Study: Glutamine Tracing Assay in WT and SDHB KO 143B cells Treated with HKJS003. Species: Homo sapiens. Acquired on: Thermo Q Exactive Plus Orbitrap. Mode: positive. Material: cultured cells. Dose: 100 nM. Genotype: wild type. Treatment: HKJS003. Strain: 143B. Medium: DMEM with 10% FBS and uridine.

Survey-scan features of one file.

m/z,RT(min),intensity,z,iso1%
502.003,10.91,5.1e5,1,11
484.976,10.93,8.3e5,1,13
115.123,10.93,7.6e5,-,-
74.097,10.96,1.7e7,-,-
114.092,11.08,6.0e5,-,-
74.097,11.10,1.8e7,-,-
100.113,11.10,6.3e5,-,-
100.113,11.22,6.2e5,-,-
88.076,11.25,4.2e6,-,-
74.097,11.30,1.9e7,-,-
189.160,11.30,1.6e6,1,9
72.081,11.30,9.7e5,-,-
132.102,11.30,4.9e5,-,-
100.113,11.39,7.1e5,-,-
116.071,11.42,1.1e6,1,6
133.097,11.42,9.7e5,1,6
74.097,11.44,2.1e7,1,5
88.076,11.44,4.4e6,-,-
139.123,11.44,1.8e6,-,-
72.081,11.44,1.1e6,-,-
115.123,11.44,8.6e5,-,-
146.165,11.61,6.6e5,-,-
132.102,11.61,4.8e5,-,-
115.123,11.66,8.1e5,-,-
144.102,11.66,5.9e5,1,7
369.250,11.66,4.7e5,1,17
88.076,11.73,4.6e6,-,-
161.129,11.73,1.1e6,1,8
114.092,11.73,6.5e5,-,-
74.097,11.80,2.0e7,-,-
114.092,11.88,6.6e5,-,-
100.113,11.97,6.9e5,-,-
72.081,12.05,9.6e5,-,-
100.113,12.07,6.6e5,-,-
113.108,12.14,2.2e6,-,-
139.123,12.14,1.6e6,-,-
72.081,12.14,9.4e5,-,-
136.064,12.17,6.1e5,-,-
90.092,12.34,1.0e6,-,-
131.163,12.34,7.6e5,-,-
100.113,12.36,6.6e5,-,-
191.077,12.38,4.6e5,1,11
74.097,12.41,1.9e7,-,-
88.076,12.41,4.7e6,-,-
146.165,12.41,1.4e6,-,-
72.081,12.41,1.1e6,-,-
90.092,12.41,1.0e6,-,-
115.123,12.41,8.1e5,-,-
114.092,12.41,6.5e5,-,-
113.108,12.43,2.3e6,-,-
139.123,12.43,1.7e6,-,-
191.103,12.43,7.1e5,1,8
147.113,12.46,1.2e7,1,0
130.087,12.46,7.5e6,1,7
130.159,12.48,8.5e6,-,-
84.081,12.48,2.9e6,1,7
148.116,12.48,8.4e5,1,6
114.092,12.48,6.7e5,-,-
74.097,12.50,1.9e7,-,-
322.077,12.50,1.0e6,1,12
344.059,12.53,6.6e5,1,14
246.181,12.58,1.4e6,1,15
75.100,12.62,7.9e5,-,-
138.068,12.65,6.1e5,-,-
74.097,12.74,2.0e7,-,-
137.071,12.77,9.1e7,1,8
88.076,12.77,4.8e6,-,-
138.068,12.77,6.7e5,1,11
74.097,12.84,2.0e7,-,-
113.108,12.89,2.3e6,-,-
139.123,12.89,1.8e6,-,-
154.087,12.89,1.2e6,-,-
114.092,12.89,6.8e5,-,-
147.113,12.89,6.8e5,-,-
136.064,12.89,5.8e5,-,-
115.123,12.91,8.3e5,-,-
175.119,12.94,2.6e7,1,7
197.101,12.94,8.3e5,1,8
131.163,12.94,7.9e5,-,-
113.108,12.98,2.2e6,-,-
139.123,12.98,1.6e6,-,-
72.081,12.98,9.2e5,-,-
114.092,13.08,6.4e5,-,-
72.081,13.11,9.8e5,-,-
74.097,13.13,1.8e7,-,-
88.076,13.13,4.9e6,-,-
139.123,13.15,1.5e6,-,-
90.092,13.15,1.1e6,-,-
74.097,13.25,1.9e7,-,-
128.954,13.25,4.8e5,-,-
74.097,13.39,1.7e7,-,-
74.097,13.52,1.7e7,-,-
88.076,13.54,4.8e6,-,-
88.076,13.71,4.7e6,-,-
74.097,13.73,1.7e7,-,-
100.113,13.76,6.9e5,-,-
114.092,13.76,6.9e5,-,-
88.076,13.78,5.0e6,-,-
115.123,13.78,6.9e5,-,-
128.954,13.78,5.5e5,-,-
131.163,13.95,6.6e5,-,-
74.097,13.98,1.8e7,-,-
72.081,14.00,9.0e5,-,-
74.097,14.07,1.7e7,-,-
88.076,14.22,4.9e6,-,-
74.097,14.24,1.9e7,-,-
113.108,14.24,2.0e6,-,-
100.113,14.31,6.7e5,-,-
114.092,14.39,7.0e5,-,-
88.076,14.58,4.9e6,-,-
88.076,14.68,4.7e6,-,-
74.097,14.77,1.7e7,-,-
88.076,14.92,4.9e6,-,-
139.123,14.92,1.2e6,-,-
88.076,15.26,5.1e6,-,-
100.113,15.26,7.1e5,-,-
114.092,15.28,6.9e5,-,-
158.165,15.28,6.8e5,1,10
139.123,15.33,1.1e6,-,-
128.954,15.35,6.1e5,-,-
74.097,15.40,1.6e7,-,-
74.097,15.81,1.8e7,-,-
88.076,15.81,5.5e6,-,-
139.123,15.81,1.2e6,-,-
100.113,15.81,6.9e5,-,-
74.097,15.96,1.7e7,-,-
72.081,16.06,9.0e5,-,-
74.097,16.08,1.9e7,-,-
139.123,16.10,1.2e6,-,-
114.092,16.13,7.6e5,-,-
128.954,16.18,6.1e5,-,-
128.954,16.35,8.3e5,-,-
131.163,16.39,7.7e5,-,-
